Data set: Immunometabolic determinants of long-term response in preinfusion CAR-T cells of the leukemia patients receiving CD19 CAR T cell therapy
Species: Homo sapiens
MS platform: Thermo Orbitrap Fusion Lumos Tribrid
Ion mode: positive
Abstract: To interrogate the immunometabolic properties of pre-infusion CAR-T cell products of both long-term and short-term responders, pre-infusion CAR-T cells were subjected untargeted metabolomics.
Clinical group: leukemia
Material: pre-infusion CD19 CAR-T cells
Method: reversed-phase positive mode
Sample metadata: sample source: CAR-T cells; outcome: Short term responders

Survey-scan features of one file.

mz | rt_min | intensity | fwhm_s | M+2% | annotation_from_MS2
288.9220 | 0.86 | 1.4e6 | 3 | - |
408.9193 | 0.86 | 1.4e6 | 3 | - |
204.9569 | 0.86 | 1.3e6 | 3 | - |
371.1013 | 0.87 | 6.2e7 | 53 | 19 |
178.2836 | 0.90 | 1.3e6 | 6 | - |
702.8638 | 0.91 | 5.7e7 | 2 | 4 |
838.8383 | 0.91 | 5.1e7 | 2 | 4 |
770.8511 | 0.91 | 5.1e7 | 2 | 4 |
634.8764 | 0.91 | 4.4e7 | 3 | 3 |
906.8259 | 0.91 | 3.5e7 | 2 | 4 |
974.8130 | 0.91 | 2.5e7 | 2 | - |
1042.8003 | 0.91 | 1.6e7 | 2 | - |
736.8577 | 0.91 | 1.3e7 | 2 | - |
668.8703 | 0.91 | 1.1e7 | 2 | - |
804.8451 | 0.91 | 1.1e7 | 2 | - |
872.8323 | 0.91 | 1.0e7 | 2 | - |
1110.7874 | 0.91 | 9.9e6 | 2 | - |
940.8195 | 0.91 | 9.3e6 | 2 | - |
1008.8063 | 0.91 | 8.1e6 | 2 | - |
744.8457 | 0.91 | 6.3e6 | 2 | - |
880.8197 | 0.91 | 6.0e6 | 2 | - |
676.8578 | 0.91 | 5.8e6 | 2 | - |
600.8829 | 0.91 | 5.7e6 | 2 | - |
778.8381 | 0.91 | 5.6e6 | 2 | - |
812.8321 | 0.91 | 5.2e6 | 2 | - |
710.8508 | 0.91 | 5.1e6 | 2 | - |
786.8253 | 0.91 | 4.9e6 | 2 | - |
854.8124 | 0.91 | 4.8e6 | 2 | - |
922.7999 | 0.91 | 4.8e6 | 2 | - |
846.8253 | 0.91 | 4.8e6 | 2 | - |
914.8130 | 0.91 | 4.3e6 | 2 | - |
1212.7677 | 0.91 | 3.6e6 | 2 | - |
642.8635 | 0.91 | 3.6e6 | 2 | - |
771.3529 | 0.91 | 3.4e6 | 2 | - |
990.7872 | 0.91 | 3.3e6 | 2 | - |
839.3403 | 0.91 | 3.0e6 | 2 | - |
703.3657 | 0.91 | 2.9e6 | 2 | - |
873.3340 | 0.91 | 2.9e6 | 2 | - |
608.8727 | 0.91 | 2.8e6 | 2 | - |
1280.7542 | 0.91 | 2.7e6 | 2 | - |
669.3721 | 0.91 | 2.5e6 | 2 | - |
1382.7352 | 0.91 | 2.1e6 | 2 | - |
635.3782 | 0.91 | 1.8e6 | 2 | - |
997.4755 | 0.91 | 1.4e6 | 2 | - |
1093.4500 | 0.91 | 1.3e6 | 2 | - |
430.9139 | 0.92 | 6.0e7 | 3 | 3 |
566.8889 | 0.92 | 4.2e7 | 3 | 3 |
498.9015 | 0.92 | 3.9e7 | 3 | 3 |
362.9265 | 0.92 | 3.2e7 | 3 | 2 |
446.8879 | 0.92 | 7.3e6 | 3 | - |
718.8378 | 0.92 | 6.4e6 | 2 | - |
650.8504 | 0.92 | 5.0e6 | 3 | - |
514.8753 | 0.92 | 4.8e6 | 3 | - |
582.8630 | 0.92 | 4.7e6 | 2 | - |
378.9004 | 0.92 | 4.4e6 | 3 | - |
711.3529 | 0.92 | 1.3e6 | 2 | - |
226.9516 | 0.93 | 1.2e8 | 3 | 1 |
158.9640 | 0.93 | 2.4e7 | 3 | - |
322.8869 | 0.93 | 1.4e7 | 2 | - |
242.9255 | 0.93 | 1.1e7 | 3 | - |
436.8798 | 0.93 | 8.7e6 | 2 | - |
294.9391 | 0.93 | 8.3e6 | 3 | - |
504.8674 | 0.93 | 6.7e6 | 2 | - |
390.8744 | 0.93 | 3.8e6 | 2 | - |
310.9130 | 0.93 | 1.7e6 | 4 | - |
663.8562 | 0.93 | 1.5e6 | 3 | - |
164.9299 | 0.94 | 4.9e7 | 3 | - |
216.9227 | 0.94 | 4.3e7 | 3 | - |
420.8852 | 0.94 | 2.6e7 | 2 | - |
393.0834 | 0.94 | 1.8e7 | 5 | 18 |
488.8726 | 0.94 | 1.7e7 | 2 | - |
556.8600 | 0.94 | 1.7e7 | 2 | - |
352.8976 | 0.94 | 1.7e7 | 2 | - |
142.9480 | 0.94 | 1.6e7 | 2 | - |
283.0699 | 0.94 | 1.6e7 | 3 | - |
218.9197 | 0.94 | 1.4e7 | 2 | - |
624.8476 | 0.94 | 1.3e7 | 2 | - |
232.9175 | 0.94 | 1.2e7 | 2 | - |
692.8349 | 0.94 | 1.2e7 | 2 | - |
300.9050 | 0.94 | 1.1e7 | 2 | - |
254.8994 | 0.94 | 9.9e6 | 2 | - |
368.8924 | 0.94 | 5.5e6 | 2 | - |
232.8967 | 0.94 | 5.3e6 | 2 | - |
244.8706 | 0.94 | 4.7e6 | 2 | - |
180.9041 | 0.94 | 4.7e6 | 4 | - |
186.9120 | 0.94 | 4.4e6 | 2 | - |
290.8762 | 0.94 | 4.0e6 | 2 | - |
284.8889 | 0.94 | 2.1e6 | 6 | - |
467.1021 | 0.94 | 1.7e6 | 5 | - |
221.1513 | 0.94 | 1.5e6 | 3 | - |
306.8709 | 0.94 | 1.4e6 | 2 | - |
261.0880 | 0.96 | 1.7e7 | 3 | - | C8H18N2O4S [M+Na]+
206.8938 | 0.96 | 5.7e6 | 2 | - |
208.8909 | 0.96 | 3.5e6 | 2 | - |
175.1190 | 0.96 | 2.6e6 | 2 | - |
185.0422 | 0.96 | 1.5e6 | 3 | - |
239.1061 | 0.97 | 1.0e7 | 2 | - | 4-(2-Hydroxyethyl)-1-piperazineethanesulfonic acid, C8H18N2O4S [M+H]+
256.8208 | 0.97 | 7.3e6 | 2 | - |
222.8887 | 0.97 | 6.3e6 | 3 | - |
254.8238 | 0.97 | 6.0e6 | 2 | - |
